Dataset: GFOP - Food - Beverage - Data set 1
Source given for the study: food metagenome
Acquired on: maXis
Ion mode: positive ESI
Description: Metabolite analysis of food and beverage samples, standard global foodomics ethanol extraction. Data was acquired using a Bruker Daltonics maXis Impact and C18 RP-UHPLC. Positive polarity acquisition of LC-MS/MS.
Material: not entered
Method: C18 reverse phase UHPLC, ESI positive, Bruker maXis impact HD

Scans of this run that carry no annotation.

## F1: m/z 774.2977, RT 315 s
{"msms": [[123.0415, 57], [127.0371, 81], [137.0559, 70], [147.1137, 93], [177.0525, 1000], [177.0836, 90], [178.0568, 125], [187.1493, 66], [197.0770, 91], [231.0547, 59], [261.0264, 175], [279.0344, 108], [305.1007, 213], [323.1131, 249], [324.1133, 165], [389.0391, 86], [397.1863, 69], [413.1758, 63], [468.2115, 74], [469.2086, 95], [583.1418, 62], [771.4462, 66]]}

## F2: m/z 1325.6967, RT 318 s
{"msms": [[159.1154, 231], [177.0538, 189], [187.1463, 290], [203.1778, 260], [225.0736, 191], [243.0851, 257], [253.1936, 170], [271.2066, 168], [281.1894, 214], [297.1848, 318], [299.1993, 547], [305.1010, 229], [323.1105, 196], [391.2264, 212], [409.2363, 283], [427.2479, 471], [445.2585, 1000], [446.2621, 263], [463.2689, 528], [464.2722, 186], [591.3157, 241], [609.3307, 211]]}

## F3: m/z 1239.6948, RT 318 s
{"msms": [[133.0995, 185], [145.0999, 202], [159.1152, 250], [187.1473, 412], [203.1765, 261], [205.1203, 217], [225.0747, 214], [243.0851, 336], [271.2399, 231], [281.1891, 295], [297.1837, 261], [299.1991, 625], [315.1926, 198], [323.1121, 222], [391.2246, 193], [409.2378, 278], [427.2465, 568], [445.2581, 1000], [446.2618, 311], [463.2686, 702], [573.3071, 180], [591.3167, 308]]}

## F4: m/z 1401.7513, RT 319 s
{"msms": [[121.0977, 127], [147.1151, 158], [187.1458, 144], [203.1787, 156], [243.0865, 165], [253.1950, 169], [281.1892, 186], [297.1843, 260], [299.1984, 192], [305.1017, 238], [323.1118, 199], [409.2336, 143], [427.2477, 253], [445.2586, 628], [449.0933, 217], [451.1076, 232], [463.2679, 363], [591.3162, 158], [971.4640, 210], [972.4646, 158], [973.4835, 131], [1399.5833, 1000]]}

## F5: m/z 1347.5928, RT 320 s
{"msms": [[177.0532, 560], [178.0566, 46], [231.0635, 44], [305.1013, 856], [306.1049, 145], [323.1117, 1000], [324.1148, 161], [325.1174, 30], [469.1716, 55]]}

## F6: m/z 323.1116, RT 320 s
{"msms": [[85.0274, 54], [117.0316, 101], [145.0270, 707], [146.0296, 47], [149.0577, 78], [177.0527, 1000], [178.0578, 96]]}

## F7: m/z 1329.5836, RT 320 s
{"msms": [[147.1147, 206], [177.0531, 528], [187.1462, 315], [203.1787, 287], [225.0753, 221], [243.0850, 308], [253.1942, 192], [271.2418, 249], [281.1886, 255], [297.1859, 314], [299.1997, 531], [305.1014, 735], [323.1120, 677], [409.2360, 258], [427.2480, 525], [428.2509, 229], [445.2581, 1000], [446.2629, 430], [463.2695, 737], [464.2733, 311], [591.3169, 247], [609.3251, 192]]}

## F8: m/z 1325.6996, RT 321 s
{"msms": [[177.0528, 182], [187.1465, 335], [203.1783, 221], [225.0745, 168], [243.0845, 300], [253.1933, 175], [271.2396, 201], [281.1885, 223], [297.1845, 291], [299.1989, 574], [305.1014, 252], [323.1105, 271], [391.2261, 166], [409.2357, 319], [427.2469, 582], [428.2509, 151], [445.2583, 1000], [446.2608, 283], [463.2682, 813], [464.2719, 215], [591.3159, 342], [609.3267, 246]]}

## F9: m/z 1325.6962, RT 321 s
{"msms": [[159.1144, 187], [177.0533, 249], [187.1469, 340], [203.1779, 242], [205.1215, 172], [241.1065, 164], [243.0846, 286], [271.2404, 232], [281.1888, 223], [297.1842, 292], [299.1989, 563], [305.1002, 245], [323.1111, 236], [391.2271, 155], [409.2378, 330], [427.2470, 519], [445.2582, 1000], [446.2602, 251], [463.2687, 676], [464.2730, 201], [591.3154, 271], [609.3262, 195]]}

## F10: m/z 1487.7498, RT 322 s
{"msms": [[147.0648, 149], [159.1155, 163], [187.1462, 332], [201.1630, 193], [203.1793, 252], [225.1622, 152], [243.0854, 241], [253.1912, 221], [271.2399, 183], [281.1896, 186], [297.1828, 228], [299.1996, 534], [391.2264, 156], [409.2349, 337], [427.2485, 440], [428.2520, 162], [445.2578, 1000], [446.2604, 414], [463.2695, 812], [464.2718, 294], [591.3177, 245], [609.3259, 201]]}

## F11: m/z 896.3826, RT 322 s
{"msms": [[85.0266, 187], [129.0535, 375], [135.1148, 206], [177.0532, 797], [261.0281, 472], [269.2262, 185], [271.2418, 266], [279.0367, 428], [305.0998, 406], [321.0487, 386], [323.1131, 334], [335.0642, 303], [347.0257, 191], [373.1686, 189], [389.0401, 543], [391.1785, 205], [407.0507, 288], [415.1854, 197], [467.0703, 1000], [468.0721, 183], [489.2546, 201], [577.2341, 294]]}

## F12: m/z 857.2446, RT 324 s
{"msms": [[105.0170, 403], [109.0262, 111], [127.0370, 487], [145.0481, 608], [189.1601, 75], [209.0784, 101], [213.0388, 383], [214.0432, 92], [231.0485, 630], [232.0502, 102], [249.0592, 1000], [271.0784, 89], [273.0597, 233], [274.0612, 69], [339.0710, 116], [357.0815, 87], [375.0924, 109], [393.1047, 231], [411.1144, 196], [443.0802, 97], [461.0907, 78], [479.1053, 161]]}

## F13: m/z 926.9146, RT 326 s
{"msms": [[119.0835, 198], [135.1147, 179], [147.1153, 259], [149.1321, 184], [189.1628, 227], [207.0638, 294], [261.0276, 845], [271.2430, 197], [279.0385, 646], [321.0477, 723], [335.0683, 293], [389.0392, 678], [407.0519, 595], [467.0707, 1000], [489.2527, 176], [561.2393, 242], [579.2536, 306], [639.3248, 226], [678.3241, 229], [712.3498, 875], [712.8538, 562], [713.3548, 297]]}

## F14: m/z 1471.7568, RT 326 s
{"msms": [[119.0841, 114], [121.0994, 123], [129.0524, 115], [159.1173, 206], [161.1312, 153], [187.1466, 197], [189.1625, 158], [243.0849, 113], [249.0598, 171], [255.2099, 129], [281.1909, 168], [283.2030, 281], [299.1990, 146], [301.2174, 201], [393.2429, 154], [411.2512, 284], [429.2630, 1000], [430.2682, 189], [431.2786, 142], [447.2751, 565], [448.2775, 172], [575.3272, 175]]}

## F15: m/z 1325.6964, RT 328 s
{"msms": [[111.0418, 137], [129.0524, 160], [159.1152, 240], [161.1313, 173], [185.1317, 140], [187.1470, 319], [189.1634, 165], [203.1788, 382], [243.0850, 273], [253.1934, 291], [271.2044, 195], [271.2414, 246], [281.1890, 475], [299.1994, 823], [300.2023, 152], [409.2365, 153], [427.2483, 552], [445.2575, 1000], [446.2604, 239], [447.2705, 137], [463.2692, 250], [591.3154, 184]]}

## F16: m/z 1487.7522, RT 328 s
{"msms": [[129.0535, 153], [187.1469, 233], [189.1638, 154], [203.1769, 191], [243.0839, 159], [249.0599, 196], [253.1935, 223], [271.2415, 201], [281.1886, 287], [299.1994, 763], [300.2023, 154], [391.2274, 175], [409.2352, 188], [427.2469, 450], [428.2496, 153], [429.2619, 233], [445.2589, 1000], [446.2598, 192], [447.2685, 189], [463.2687, 349], [573.3059, 166], [591.3155, 158]]}

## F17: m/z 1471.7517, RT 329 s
{"msms": [[119.0834, 119], [121.0991, 109], [159.1145, 199], [161.1290, 175], [187.1454, 175], [189.1627, 192], [243.0852, 148], [249.0593, 152], [255.2095, 144], [271.2415, 141], [281.1889, 112], [283.2049, 261], [299.2013, 139], [301.2148, 250], [365.2465, 123], [393.2406, 139], [411.2528, 342], [429.2634, 1000], [430.2653, 293], [447.2726, 613], [448.2768, 219], [575.3244, 225]]}

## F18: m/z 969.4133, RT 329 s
{"msms": [[85.0274, 88], [119.0828, 109], [121.0997, 107], [129.0521, 164], [145.0492, 77], [147.1140, 127], [261.0274, 354], [271.2409, 167], [279.0377, 313], [301.2160, 90], [321.0490, 440], [335.0630, 303], [389.0406, 568], [407.0509, 247], [429.2660, 130], [447.2772, 82], [451.1051, 233], [467.0705, 1000], [468.0745, 140], [489.2525, 95], [579.2487, 133], [895.1841, 121]]}

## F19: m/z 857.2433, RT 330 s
{"msms": [[85.0275, 104], [97.0268, 126], [105.0170, 436], [106.0227, 63], [109.0259, 98], [127.0373, 811], [145.0473, 653], [189.0383, 102], [213.0382, 288], [231.0488, 1000], [232.0523, 133], [249.0589, 934], [250.0605, 101], [273.0593, 177], [339.0719, 100], [357.0818, 157], [375.0905, 58], [393.1019, 100], [411.1136, 140], [443.0788, 87], [461.0916, 133], [479.1013, 172]]}

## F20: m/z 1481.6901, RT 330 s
{"msms": [[111.0425, 46], [121.0996, 64], [129.0535, 64], [147.0625, 42], [149.0947, 316], [231.1338, 36], [239.0905, 35], [259.1308, 81], [271.2441, 52], [277.1423, 1000], [278.1441, 178], [295.1520, 594], [296.1549, 86], [299.1988, 57], [405.1950, 55], [427.2513, 40], [445.2555, 91], [451.1071, 63], [457.2031, 278], [458.2107, 77], [603.2635, 120], [604.2682, 48]]}

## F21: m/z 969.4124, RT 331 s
{"msms": [[85.0273, 266], [109.0999, 158], [129.0528, 298], [135.1163, 173], [161.1298, 198], [215.1774, 157], [261.0256, 451], [271.2402, 197], [279.0378, 345], [321.0473, 375], [335.0640, 297], [363.0587, 175], [389.0412, 649], [407.0510, 374], [423.0811, 152], [429.2653, 166], [451.1064, 352], [454.1920, 158], [467.0699, 1000], [468.0740, 169], [489.2529, 179], [707.3040, 162]]}

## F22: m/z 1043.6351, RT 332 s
{"msms": [[119.0835, 201], [129.0531, 291], [133.0990, 223], [145.0998, 211], [147.1143, 244], [149.1302, 231], [159.1174, 195], [161.1316, 281], [187.1447, 198], [189.1637, 339], [203.1793, 231], [271.2394, 230], [283.2043, 286], [389.0385, 302], [413.2707, 350], [423.0800, 832], [424.0833, 193], [429.2633, 218], [431.2784, 366], [447.2711, 205], [629.1238, 1000], [630.1224, 243]]}

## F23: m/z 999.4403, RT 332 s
{"msms": [[85.0270, 144], [145.0474, 236], [163.1471, 119], [261.0283, 160], [279.0392, 199], [321.0486, 239], [389.0430, 214], [407.0519, 155], [431.2803, 121], [467.0701, 339], [489.2526, 189], [614.3214, 772], [614.8239, 469], [615.3246, 199], [631.2798, 144], [712.3537, 220], [712.8538, 127], [751.3517, 187], [785.3788, 1000], [785.8820, 612], [786.3818, 362], [786.8853, 248]]}

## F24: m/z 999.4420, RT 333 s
{"msms": [[85.0273, 187], [127.0366, 151], [129.0531, 188], [145.0474, 163], [249.0597, 153], [261.0294, 302], [271.2416, 285], [279.0376, 269], [321.0485, 364], [389.0404, 352], [407.0496, 239], [451.1094, 143], [467.0724, 460], [580.2897, 171], [614.3214, 792], [614.8228, 435], [691.3021, 184], [751.3474, 281], [785.3808, 1000], [785.8865, 539], [786.3828, 390], [786.8889, 181]]}

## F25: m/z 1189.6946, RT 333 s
{"msms": [[109.0999, 232], [135.0791, 229], [135.1140, 274], [149.1313, 395], [161.1326, 280], [173.1301, 351], [187.1449, 283], [189.1619, 411], [201.1617, 234], [255.2094, 306], [257.2241, 247], [269.2282, 249], [283.2062, 395], [285.2187, 362], [395.2562, 580], [396.2632, 278], [413.2694, 674], [431.2791, 1000], [432.2858, 237], [593.3298, 260], [683.4996, 254], [701.5195, 433]]}

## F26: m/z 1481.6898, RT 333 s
{"msms": [[95.0837, 55], [111.0431, 50], [121.0998, 93], [145.0462, 62], [149.0959, 342], [173.1298, 62], [213.1263, 68], [239.0905, 71], [259.1322, 126], [271.2404, 57], [277.1423, 1000], [278.1452, 132], [295.1522, 497], [296.1574, 86], [405.1902, 63], [421.1906, 62], [441.2151, 54], [451.1072, 48], [457.2083, 372], [458.2090, 111], [603.2590, 89], [604.2671, 56]]}

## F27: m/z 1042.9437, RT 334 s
{"msms": [[85.0279, 271], [119.0832, 203], [129.0533, 251], [135.1151, 240], [147.1161, 185], [159.1150, 200], [189.1623, 239], [255.2096, 210], [261.0284, 277], [271.2393, 243], [279.0379, 373], [283.2047, 326], [321.0496, 421], [335.0671, 242], [389.0382, 667], [395.2578, 227], [407.0485, 329], [413.2694, 205], [423.0833, 228], [431.2788, 380], [451.1093, 281], [467.0717, 1000]]}

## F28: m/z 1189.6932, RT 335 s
{"msms": [[111.0420, 306], [119.0840, 317], [121.0992, 343], [149.1307, 304], [159.1161, 227], [163.1454, 216], [173.1296, 240], [187.1467, 266], [189.1622, 268], [255.2124, 293], [257.2242, 336], [271.2419, 228], [283.2056, 336], [285.2172, 225], [367.2607, 242], [395.2560, 623], [413.2682, 471], [429.2628, 245], [431.2794, 1000], [432.2828, 237], [683.5042, 231], [701.5220, 356]]}

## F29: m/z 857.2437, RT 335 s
{"msms": [[85.0267, 155], [97.0272, 82], [105.0167, 503], [109.0259, 188], [127.0371, 610], [128.0419, 84], [145.0471, 717], [147.0275, 85], [213.0372, 330], [231.0491, 955], [249.0595, 1000], [250.0629, 138], [253.0697, 90], [271.0781, 144], [273.0615, 243], [339.0727, 137], [357.0836, 141], [375.0921, 87], [393.1022, 224], [411.1130, 253], [461.0925, 233], [479.1039, 245]]}

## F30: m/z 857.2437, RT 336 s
{"msms": [[85.0271, 150], [105.0168, 466], [109.0266, 118], [127.0375, 577], [145.0480, 709], [177.0377, 63], [189.0393, 101], [213.0384, 341], [231.0482, 803], [232.0515, 100], [249.0596, 1000], [250.0623, 105], [271.0807, 68], [273.0591, 221], [357.0802, 120], [375.0896, 59], [393.1028, 242], [394.1055, 60], [411.1140, 223], [443.0802, 92], [461.0907, 124], [479.1036, 241]]}

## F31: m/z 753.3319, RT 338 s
{"msms": [[105.0167, 88], [123.0416, 63], [127.0387, 72], [145.0474, 122], [197.0776, 107], [209.0748, 70], [231.0492, 89], [245.0571, 65], [249.0593, 181], [389.1034, 173], [405.1006, 551], [406.0968, 83], [407.1162, 653], [408.1187, 98], [433.0992, 57], [449.0905, 323], [451.1060, 1000], [452.1082, 185], [453.1123, 63], [709.3400, 97], [710.3413, 77], [753.3340, 665]]}

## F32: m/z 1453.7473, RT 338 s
{"msms": [[111.0428, 152], [129.0524, 137], [149.1328, 225], [159.1159, 264], [161.1311, 165], [173.1319, 244], [189.1631, 305], [231.0504, 169], [253.1931, 144], [255.2107, 214], [271.2389, 171], [283.2050, 311], [299.2042, 140], [301.2153, 186], [395.2550, 217], [411.2517, 335], [429.2636, 1000], [430.2666, 336], [431.2783, 377], [432.2838, 214], [447.2735, 477], [575.3195, 165]]}

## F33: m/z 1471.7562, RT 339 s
{"msms": [[119.0841, 196], [121.0992, 131], [149.1313, 143], [159.1154, 218], [161.1310, 143], [187.1453, 156], [189.1629, 211], [249.0602, 180], [253.1952, 160], [255.2094, 181], [271.2402, 135], [281.1895, 218], [283.2036, 267], [299.2008, 196], [301.2155, 221], [393.2409, 150], [411.2511, 373], [429.2632, 1000], [430.2676, 292], [447.2730, 532], [448.2780, 138], [575.3195, 183]]}

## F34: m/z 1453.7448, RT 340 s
{"msms": [[119.0834, 86], [145.0986, 89], [149.1320, 103], [159.1164, 78], [161.1332, 92], [163.1465, 78], [173.1307, 182], [249.0578, 84], [255.2093, 122], [257.2254, 81], [283.2041, 167], [285.2195, 118], [301.2156, 81], [359.0966, 84], [369.2411, 85], [395.2556, 232], [413.2669, 301], [429.2627, 179], [431.2789, 1000], [432.2804, 287], [433.2877, 83], [577.3383, 135]]}

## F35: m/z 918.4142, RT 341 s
{"msms": [[85.0278, 220], [107.0844, 177], [129.0536, 179], [149.1304, 158], [161.1322, 146], [261.0271, 645], [279.0380, 735], [321.0478, 737], [335.0637, 283], [389.0384, 646], [407.0492, 315], [413.2696, 148], [431.2779, 198], [467.0706, 1000], [468.0773, 205], [489.2545, 168], [563.2513, 325], [631.3207, 187], [670.3235, 177], [704.3547, 608], [704.8581, 438], [705.3568, 202]]}

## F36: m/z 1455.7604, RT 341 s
{"msms": [[119.0838, 109], [121.0998, 72], [135.0785, 69], [145.0996, 89], [147.1154, 78], [149.1304, 111], [159.1158, 76], [173.1320, 83], [255.2109, 76], [271.2412, 72], [283.2046, 136], [285.2216, 123], [369.2422, 79], [377.2472, 80], [395.2575, 258], [396.2610, 84], [413.2675, 260], [414.2722, 84], [429.2632, 85], [431.2786, 1000], [432.2822, 272], [577.3366, 115]]}

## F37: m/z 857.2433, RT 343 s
{"msms": [[85.0273, 99], [105.0168, 612], [109.0265, 139], [127.0377, 649], [145.0482, 739], [159.0271, 88], [189.0384, 139], [213.0377, 346], [231.0486, 933], [232.0522, 97], [249.0593, 1000], [250.0632, 119], [273.0583, 298], [339.0719, 100], [357.0805, 151], [375.0917, 85], [393.1020, 215], [411.1133, 218], [443.0829, 76], [461.0922, 231], [479.1024, 277], [497.1133, 71]]}

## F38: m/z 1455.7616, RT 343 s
{"msms": [[119.0833, 92], [135.0792, 90], [145.0992, 99], [149.1318, 87], [159.1151, 76], [163.1480, 65], [173.1307, 63], [231.0494, 75], [249.0585, 76], [255.2096, 71], [283.2056, 125], [285.2207, 125], [301.2156, 67], [369.2436, 68], [377.2466, 69], [395.2581, 282], [396.2615, 71], [413.2693, 274], [414.2732, 65], [431.2789, 1000], [432.2821, 273], [577.3358, 149]]}

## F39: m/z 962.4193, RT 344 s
{"msms": [[85.0271, 127], [129.0537, 103], [149.1310, 88], [159.1140, 98], [161.1306, 109], [173.1311, 85], [261.0265, 365], [271.2402, 93], [279.0378, 380], [321.0487, 526], [335.0636, 219], [363.0566, 83], [389.0385, 619], [407.0502, 343], [423.0804, 81], [431.2784, 189], [451.1068, 124], [467.0707, 1000], [468.0753, 193], [489.2526, 96], [563.2539, 132], [895.1904, 96]]}

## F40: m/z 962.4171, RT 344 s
{"msms": [[107.0837, 108], [129.0524, 197], [149.1304, 134], [159.1153, 107], [173.1302, 119], [261.0258, 473], [271.2415, 179], [279.0369, 498], [321.0480, 598], [335.0634, 268], [363.0596, 160], [389.0388, 652], [390.0430, 107], [395.2579, 120], [407.0503, 357], [431.2794, 211], [451.1069, 219], [467.0721, 1000], [468.0744, 217], [489.2523, 118], [563.2544, 165], [895.1900, 140]]}

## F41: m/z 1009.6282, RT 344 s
{"msms": [[95.0842, 88], [111.0415, 57], [119.0845, 55], [121.0982, 80], [129.0525, 62], [133.1003, 59], [135.1140, 131], [159.1150, 87], [161.1315, 56], [175.1458, 84], [189.1606, 85], [201.1601, 48], [213.1599, 67], [257.2265, 62], [267.2095, 86], [271.2415, 129], [285.2229, 113], [413.2667, 147], [431.2799, 65], [432.2885, 61], [559.3224, 111], [1009.6272, 1000]]}

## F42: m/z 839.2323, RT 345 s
{"msms": [[85.0284, 69], [97.0271, 79], [105.0170, 465], [109.0274, 264], [123.0398, 109], [127.0374, 730], [128.0392, 69], [145.0477, 782], [147.0291, 68], [189.0388, 77], [209.0752, 69], [213.0384, 162], [225.0727, 70], [231.0488, 1000], [232.0519, 99], [249.0596, 760], [250.0658, 150], [273.0536, 119], [357.0832, 71], [393.1022, 223], [411.1101, 136], [479.1109, 103]]}

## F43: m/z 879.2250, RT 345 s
{"msms": [[407.1159, 149], [451.1053, 1000], [452.1117, 169], [453.1097, 34]]}

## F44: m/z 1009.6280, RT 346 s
{"msms": [[93.0681, 176], [109.1016, 117], [111.0421, 98], [119.0836, 121], [121.0990, 189], [127.0399, 114], [129.0526, 182], [147.0653, 103], [147.1138, 107], [161.1297, 103], [173.1318, 118], [187.1420, 110], [189.1641, 229], [215.1777, 115], [267.2083, 119], [271.2400, 193], [283.2044, 96], [285.2201, 227], [413.2696, 184], [431.2788, 117], [559.3265, 197], [1009.6343, 1000]]}

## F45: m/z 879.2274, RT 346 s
{"msms": [[109.1012, 31], [119.0841, 34], [123.0400, 51], [137.0543, 36], [138.0599, 37], [163.1473, 40], [189.1626, 39], [211.0926, 41], [227.1765, 44], [369.1863, 33], [389.1024, 34], [407.1190, 152], [433.0916, 38], [451.1056, 1000], [452.1082, 216], [453.1150, 58]]}

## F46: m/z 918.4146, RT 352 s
{"msms": [[85.0274, 339], [107.0840, 280], [109.0997, 240], [121.1001, 201], [129.0534, 187], [145.0483, 334], [149.1318, 223], [261.0271, 755], [279.0376, 857], [321.0481, 892], [335.0646, 348], [389.0384, 985], [390.0408, 223], [407.0471, 419], [431.2795, 271], [451.1074, 191], [467.0697, 1000], [468.0702, 216], [489.2524, 204], [563.2589, 264], [704.3543, 395], [704.8581, 301]]}

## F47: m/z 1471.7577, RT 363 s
{"msms": [[121.0977, 88], [135.0785, 88], [135.1161, 79], [159.1156, 153], [163.1472, 75], [173.1279, 71], [211.1482, 67], [231.0466, 94], [255.2077, 76], [271.2392, 115], [286.2252, 74], [301.2130, 81], [369.2436, 113], [377.2460, 71], [395.2565, 182], [396.2646, 71], [413.2676, 303], [414.2753, 88], [429.2628, 151], [431.2769, 1000], [432.2816, 291], [702.5224, 73]]}

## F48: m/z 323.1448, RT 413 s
{"msms": [[107.0869, 50], [109.0635, 85], [122.0348, 53], [123.0398, 54], [133.0987, 96], [137.0582, 1000], [138.0604, 101], [139.0035, 69], [147.1170, 93], [153.0680, 47], [191.0647, 72], [235.1286, 51], [267.1201, 95], [323.1413, 148]]}

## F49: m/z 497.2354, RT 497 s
{"msms": [[99.0425, 256], [109.0976, 220], [123.0403, 1000], [123.0797, 325], [137.0574, 326], [177.0880, 275], [179.1055, 345], [181.0808, 436], [193.0821, 245], [197.0755, 334], [209.0792, 287], [223.0930, 316], [235.1263, 228], [237.1082, 477], [251.0845, 207], [251.1299, 259], [253.0999, 231], [283.1168, 212], [295.1181, 217], [295.1523, 317], [441.2148, 554], [442.2187, 369]]}

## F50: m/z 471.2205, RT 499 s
{"msms": [[113.0592, 79], [123.0396, 203], [123.0812, 70], [133.1009, 102], [137.0555, 121], [138.0633, 98], [151.0708, 79], [163.0700, 67], [181.0828, 155], [193.0839, 85], [195.1005, 65], [209.0768, 326], [210.0822, 71], [211.0911, 86], [225.0705, 96], [237.1030, 140], [251.0471, 855], [267.1185, 66], [281.1352, 67], [307.1087, 1000], [311.1472, 66], [363.1718, 716]]}

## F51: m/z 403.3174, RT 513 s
{"msms": [[97.0630, 74], [121.0617, 54], [121.1000, 69], [123.0396, 122], [123.0778, 93], [125.0230, 63], [137.0546, 52], [153.0907, 51], [169.0833, 62], [171.1363, 472], [172.1391, 115], [197.0764, 107], [211.0937, 57], [261.1089, 52], [269.1324, 65], [271.1137, 108], [347.2575, 65], [401.2992, 70], [403.3160, 1000]]}

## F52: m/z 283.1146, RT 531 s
{"msms": [[95.0843, 930], [97.0642, 361], [99.0443, 422], [107.0843, 386], [109.0635, 505], [111.0460, 249], [119.0849, 335], [123.0798, 1000], [123.1202, 326], [145.0994, 288], [147.0791, 450], [179.1028, 412], [193.0826, 288], [209.0759, 639], [223.0917, 329], [281.0948, 294]]}

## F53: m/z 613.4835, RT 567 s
{"msms": [[95.0842, 146], [107.0843, 118], [109.0988, 167], [121.0992, 128], [123.0403, 198], [135.1152, 154], [137.0559, 120], [145.0997, 108], [147.1158, 141], [161.1309, 136], [173.1296, 173], [197.0782, 120], [237.1088, 100], [259.2036, 158], [261.2188, 244], [333.2402, 105], [335.2570, 436], [336.2599, 123], [337.2729, 197], [355.0701, 115], [595.4709, 216], [613.4841, 1000]]}

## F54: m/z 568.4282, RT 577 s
{"msms": [[107.0839, 342], [119.0840, 916], [121.0989, 428], [123.0401, 503], [133.0997, 545], [143.0837, 351], [145.0994, 1000], [147.1158, 462], [157.0988, 639], [159.1148, 719], [171.1160, 457], [173.1316, 695], [175.1469, 536], [183.1154, 489], [185.1311, 346], [187.1457, 370], [195.1140, 358], [197.1306, 524], [209.1312, 581], [282.2787, 396], [310.3095, 365], [476.3651, 814]]}

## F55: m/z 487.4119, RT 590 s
{"msms": [[95.0843, 61], [97.0646, 43], [123.0408, 172], [123.1155, 44], [137.0564, 129], [165.0494, 56], [179.0688, 43], [181.0841, 94], [193.0812, 57], [197.0788, 119], [207.0992, 44], [209.0759, 206], [223.0902, 74], [237.1061, 96], [238.1136, 45], [251.1205, 58], [267.1226, 50], [271.1176, 42], [283.1141, 65], [323.1418, 71], [485.3971, 109], [487.4122, 1000]]}

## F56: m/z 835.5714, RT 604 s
{"msms": [[95.0850, 63], [109.0999, 87], [123.0401, 53], [123.1137, 53], [137.0555, 57], [149.1294, 55], [161.1302, 55], [181.0817, 54], [197.0772, 67], [243.2097, 68], [259.2070, 89], [261.2214, 232], [333.2435, 61], [335.2577, 1000], [336.2606, 234], [337.2706, 142], [573.4868, 495], [574.4909, 173], [575.5020, 146], [595.4727, 126], [596.4785, 64], [613.4858, 119]]}

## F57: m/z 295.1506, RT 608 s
{"msms": [[97.0641, 109], [107.0832, 162], [109.1002, 186], [121.0988, 152], [123.0402, 252], [123.0787, 209], [123.1144, 157], [135.1138, 113], [137.0580, 137], [151.1106, 117], [161.0912, 113], [179.0663, 895], [179.1061, 114], [195.0982, 118], [207.0972, 119], [221.1152, 127], [235.0945, 420], [235.1301, 176], [237.1093, 1000], [238.1093, 114], [293.1380, 197], [295.1476, 317]]}

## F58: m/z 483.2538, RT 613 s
{"msms": [[109.0999, 182], [121.0597, 312], [123.0396, 1000], [123.0788, 244], [137.0563, 330], [139.0726, 202], [179.0667, 461], [181.0813, 615], [193.0831, 236], [195.0986, 444], [197.0771, 269], [209.0771, 454], [221.1111, 202], [223.0915, 358], [235.1296, 194], [237.1069, 569], [253.1049, 208], [267.1200, 225], [295.1481, 306], [407.2031, 202], [481.2422, 239], [483.2585, 233]]}

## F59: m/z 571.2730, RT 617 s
{"msms": [[123.0396, 1000], [123.0766, 317], [137.0558, 498], [179.0671, 261], [181.0821, 451], [193.0835, 314], [195.0982, 317], [197.0771, 292], [209.0767, 545], [211.0916, 258], [223.0936, 307], [237.1083, 447], [251.1236, 407], [253.1010, 280], [267.1200, 425], [271.1144, 257], [295.1491, 244], [309.1342, 301], [311.1451, 377], [323.1482, 230], [327.1412, 301], [329.1553, 326]]}

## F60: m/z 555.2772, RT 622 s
{"msms": [[121.0614, 411], [123.0400, 1000], [137.0558, 690], [165.0518, 313], [177.0869, 337], [179.0659, 321], [181.0816, 609], [193.0819, 465], [195.0962, 578], [197.0775, 393], [209.0775, 574], [223.0942, 447], [237.1081, 741], [239.0902, 297], [251.1245, 393], [267.1167, 329], [283.1098, 301], [295.1142, 621], [295.1511, 416], [307.1502, 299], [309.1280, 307], [311.1459, 628]]}

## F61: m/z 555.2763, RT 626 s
{"msms": [[123.0395, 1000], [137.0556, 351], [181.0816, 396], [193.0822, 364], [195.0975, 334], [197.0760, 268], [209.0764, 447], [221.1136, 190], [223.0939, 309], [235.1277, 184], [237.1080, 519], [251.1264, 206], [253.1056, 290], [267.1171, 282], [293.1349, 251], [295.1147, 515], [295.1491, 269], [309.1275, 193], [311.1455, 433], [323.1449, 179], [553.2761, 228], [555.2744, 284]]}

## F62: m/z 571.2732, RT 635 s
{"msms": [[123.0398, 1000], [137.0571, 326], [139.0739, 234], [177.0876, 291], [179.0666, 196], [179.1029, 210], [181.0816, 379], [193.0819, 280], [195.0983, 198], [197.0777, 414], [209.0767, 392], [223.0930, 291], [237.1080, 442], [251.1241, 225], [253.1030, 253], [267.1195, 310], [283.1122, 221], [295.1495, 376], [311.1476, 346], [323.1452, 319], [327.1405, 217], [329.1568, 330]]}

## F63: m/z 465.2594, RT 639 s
{"msms": [[109.1000, 93], [121.1010, 65], [123.0403, 136], [123.0798, 141], [125.0583, 106], [137.0945, 63], [165.0877, 73], [209.0765, 114], [210.1008, 294], [211.1072, 240], [212.1136, 122], [235.1270, 81], [237.1091, 196], [254.1537, 154], [265.0999, 80], [303.1495, 113], [407.1902, 144], [408.1912, 218], [409.1974, 115], [422.2108, 64], [463.2625, 71], [465.2646, 1000]]}
